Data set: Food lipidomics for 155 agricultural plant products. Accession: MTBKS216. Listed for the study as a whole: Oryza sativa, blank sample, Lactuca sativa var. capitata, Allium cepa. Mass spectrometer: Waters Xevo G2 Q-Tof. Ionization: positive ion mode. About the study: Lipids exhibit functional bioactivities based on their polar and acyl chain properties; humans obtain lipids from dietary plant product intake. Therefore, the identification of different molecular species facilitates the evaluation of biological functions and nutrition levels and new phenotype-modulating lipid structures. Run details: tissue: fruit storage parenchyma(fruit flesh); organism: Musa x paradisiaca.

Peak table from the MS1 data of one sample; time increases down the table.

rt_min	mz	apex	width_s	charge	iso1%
6.45	912.7678	4.1e2	1	-	-
6.45	190.9576	9.1e2	6	-	-
6.45	753.3609	4.9e2	2	-	-
6.45	1055.7864	3.3e2	3	-	-
6.46	1050.8322	9.8e2	4	1	98
6.46	647.4673	7.8e2	2	-	-
6.46	171.1506	7.0e2	2	-	-
6.46	690.4995	5.4e2	3	-	-
6.46	714.5062	4.5e2	5	-	-
6.46	871.5646	4.2e2	3	-	-
6.46	835.6796	3.5e2	2	1	42
6.46	338.3435	3.0e2	2	-	-
6.46	846.7137	5.4e2	4	-	-
6.46	885.7177	4.4e2	2	-	-
6.46	716.5233	3.6e2	10	-	-
6.46	755.3595	3.3e2	3	-	-
6.46	691.5256	3.2e2	2	-	-
6.46	167.0350	6.0e2	6	-	-
6.46	833.2627	5.3e2	3	-	-
6.46	847.6981	2.8e2	2	-	-
6.47	392.2885	5.9e2	3	-	-
6.47	927.7666	2.9e2	6	-	-
6.48	886.7342	6.7e2	3	-	-
6.49	195.1217	2.8e2	4	-	-
6.49	301.2185	8.0e2	2	-	-
6.49	756.5492	7.1e2	4	-	-
6.49	884.6960	6.2e2	3	-	-
6.50	171.1464	6.3e2	3	-	-
6.50	279.1575	4.4e2	2	-	-
6.50	758.5758	8.6e2	5	1	73
6.50	882.6919	3.3e2	1	-	-
6.51	879.6688	5.8e2	3	-	-
6.51	846.7361	5.7e2	1	-	-
6.51	688.4934	3.3e2	6	-	-
6.51	1006.7957	4.0e2	6	-	-
6.51	1050.7800	3.6e2	3	-	-
6.51	784.6740	3.0e2	4	-	-
6.52	870.7059	9.9e2	3	1	82
6.52	167.0329	4.4e2	4	-	-
6.52	757.5623	3.8e2	8	-	-
6.52	131.0380	3.4e2	3	-	-
6.52	553.4393	3.4e2	4	-	-
6.52	896.7107	3.0e2	5	-	-
6.52	1078.8293	2.8e2	2	-	-
6.53	878.6707	9.1e2	5	-	-
6.53	774.2624	7.4e2	4	-	-
6.53	749.6215	4.7e2	5	-	-
6.53	142.1215	4.7e2	4	-	-
6.54	879.6915	5.0e2	3	-	-
6.54	875.7228	3.1e2	3	-	-
6.55	760.5848	6.9e2	3	-	-
6.55	1463.9981	4.7e2	5	-	-
6.55	139.0475	4.3e2	1	-	-
6.55	207.1589	3.4e2	7	-	-
6.55	1172.8886	3.3e2	2	-	-
6.55	750.6391	2.8e2	5	-	-
6.56	199.1770	6.8e2	3	-	-
6.56	699.5940	5.2e2	2	-	-
6.56	128.1069	4.2e2	3	-	-
6.56	842.6767	3.9e2	3	-	-
6.56	736.6756	3.5e2	3	-	-
6.56	235.1668	5.6e2	3	-	-
6.56	784.6075	4.6e2	4	-	-
6.57	756.5604	6.2e2	3	-	-
6.57	1032.8283	6.1e2	3	-	-
6.57	879.6791	5.5e2	2	-	-
6.57	775.2620	5.4e2	5	-	-
6.57	851.6879	4.5e2	2	-	-
6.57	691.5093	4.4e2	2	-	-
6.57	695.6205	4.2e2	5	-	-
6.57	1462.9658	3.9e2	3	-	-
6.57	1077.8331	3.9e2	2	-	-
6.57	696.6172	3.7e2	3	-	-
6.57	151.1248	3.6e2	5	-	-
6.58	811.6701	9.9e2	4	-	-
6.58	870.6913	9.0e2	6	-	-
6.58	1000.7967	4.5e2	2	-	-
6.58	869.6872	3.8e2	3	-	-
6.58	886.7132	3.5e2	4	-	-
6.58	878.6566	8.1e2	2	-	-
6.58	716.5191	4.3e2	3	-	-
6.58	759.5586	3.0e2	4	-	-
6.58	1076.8415	2.9e2	2	-	-
6.58	715.5153	2.8e2	2	-	-
6.59	1001.7759	6.3e2	2	-	-
6.59	760.6048	4.3e2	2	-	-
6.59	1032.8104	9.6e2	3	-	-
6.59	129.0995	4.5e2	2	-	-
6.59	882.7009	3.0e2	2	-	-
6.60	726.7002	6.7e2	4	-	-
6.60	199.1730	3.6e2	3	-	-
6.60	714.5061	5.3e2	2	-	-
6.60	780.5506	4.3e2	1	-	-
6.60	852.6934	3.9e2	4	-	-
6.61	810.6726	9.9e2	3	-	-
6.61	754.7532	5.5e2	4	-	-
6.61	756.5425	5.4e2	2	-	-
6.61	694.6249	4.5e2	1	-	-
6.61	829.7950	3.4e2	4	-	-
6.61	872.5762	3.2e2	2	-	-
6.61	754.7409	9.0e2	3	-	-
6.61	758.5568	6.8e2	3	-	-
6.61	1074.8603	3.3e2	2	-	-
6.61	155.1159	4.4e2	2	-	-
6.61	1037.7678	3.4e2	4	1	65
6.62	926.7832	4.2e2	1	-	-
6.62	206.1544	3.2e2	2	-	-
6.62	1002.8303	3.1e2	3	-	-
6.62	198.1557	4.0e2	3	-	-
6.62	698.7191	3.9e2	3	-	-
6.63	925.7608	9.8e2	2	-	-
6.63	172.0969	2.7e2	2	-	-
6.63	1000.8094	1.1e3	4	-	-
6.63	692.5219	3.9e2	2	-	-
6.63	279.1617	3.9e2	2	-	-
6.64	865.6886	7.7e2	4	-	-
6.64	129.1040	5.0e2	3	-	-
6.64	139.1228	3.9e2	1	-	-
6.64	338.3471	3.4e2	3	-	-
6.64	397.3730	3.1e2	2	-	-
6.64	699.7167	2.8e2	3	-	-
6.64	844.6933	7.9e2	4	-	-
6.64	207.1576	4.5e2	2	-	-
6.64	427.3803	4.4e2	3	-	-
6.64	158.1554	3.9e2	4	-	-
6.65	169.1354	9.2e2	4	-	-
6.65	845.7079	3.2e2	3	-	-
6.65	785.5958	7.0e2	2	-	-
6.65	925.7744	4.7e2	4	-	-
6.65	125.1074	4.1e2	2	-	-
6.65	888.7586	6.1e2	3	-	-
6.65	930.8168	2.9e2	2	-	-
6.66	147.9350	9.7e2	2	-	-
6.66	718.6627	3.8e2	1	-	-
6.66	930.7788	7.9e2	2	-	-
6.66	1058.8224	4.8e2	4	-	-
6.66	251.1848	4.7e2	2	-	-
6.66	128.1049	3.1e2	2	-	-
6.67	167.0349	4.1e2	8	-	-
6.67	151.1246	3.3e2	4	-	-
6.67	889.7702	3.2e2	3	-	-
6.67	139.1261	3.2e2	2	-	-
6.67	760.5983	3.0e2	4	-	-
6.67	887.7261	2.9e2	3	-	-
6.67	886.7445	6.1e2	6	-	-
6.67	1031.7381	4.2e2	2	-	-
6.67	759.5740	4.2e2	2	-	-
6.67	853.7369	3.8e2	2	-	-
6.67	780.5463	3.4e2	3	-	-
6.68	688.4897	5.9e2	2	-	-
6.68	1032.7784	5.4e2	2	-	-
6.68	338.3411	4.6e2	2	-	-
6.68	873.7131	3.9e2	2	-	-
6.68	171.1486	7.4e2	7	-	-
6.68	169.1320	7.2e2	4	-	-
6.68	857.6947	6.3e2	2	-	-
6.68	910.7289	6.3e2	2	-	-
6.68	866.6960	3.7e2	2	-	-
6.68	912.7514	3.2e2	2	-	-
6.69	427.3772	6.9e2	2	-	-
6.69	871.6871	3.8e2	2	-	-
6.69	910.7635	6.6e2	5	-	-
6.69	872.7114	5.8e2	1	-	-
6.70	912.7678	4.7e2	2	-	-
6.70	279.1623	8.0e2	5	-	-
6.70	128.1077	3.9e2	4	-	-
6.71	714.5137	5.8e2	2	-	-
6.71	691.5138	4.4e2	1	-	-
6.71	427.3681	3.9e2	2	-	-
6.71	860.7499	3.7e2	2	-	-
6.71	688.4747	2.8e2	2	-	-
6.71	827.7031	2.8e2	2	-	-
6.71	714.5005	3.5e2	3	-	-
6.71	624.5552	2.9e2	1	-	-
6.72	169.1376	5.4e2	3	-	-
6.72	883.7026	3.8e2	2	-	-
6.72	139.1226	3.3e2	2	-	-
6.72	873.7252	3.0e2	3	-	-
6.72	1107.8006	1.0e3	3	1	68
6.72	871.7163	9.2e2	2	-	-
6.72	1103.8428	8.4e2	2	-	-
6.72	1465.0223	4.4e2	1	-	-
6.72	888.7592	3.5e2	2	-	-
6.72	1053.8713	3.3e2	2	-	-
6.72	132.1010	3.2e2	2	-	-
6.73	142.1215	3.5e2	1	-	-
6.73	392.2917	6.2e2	15	-	-
6.73	183.1464	3.2e2	3	-	-
6.73	756.5590	7.0e2	4	-	-
6.73	872.7255	6.0e2	2	-	-
6.73	734.6671	4.1e2	1	-	-
6.74	688.4959	5.1e2	3	-	-
6.74	836.6562	4.7e2	3	-	-
6.74	1103.8534	3.9e2	4	-	-
6.74	1052.8410	3.2e2	1	-	-
6.74	188.9592	1.1e3	5	-	-
6.74	716.5312	3.7e2	6	-	-
6.74	761.6777	3.6e2	2	-	-
6.75	188.9628	9.0e2	2	-	-
6.75	427.3857	5.1e2	4	-	-
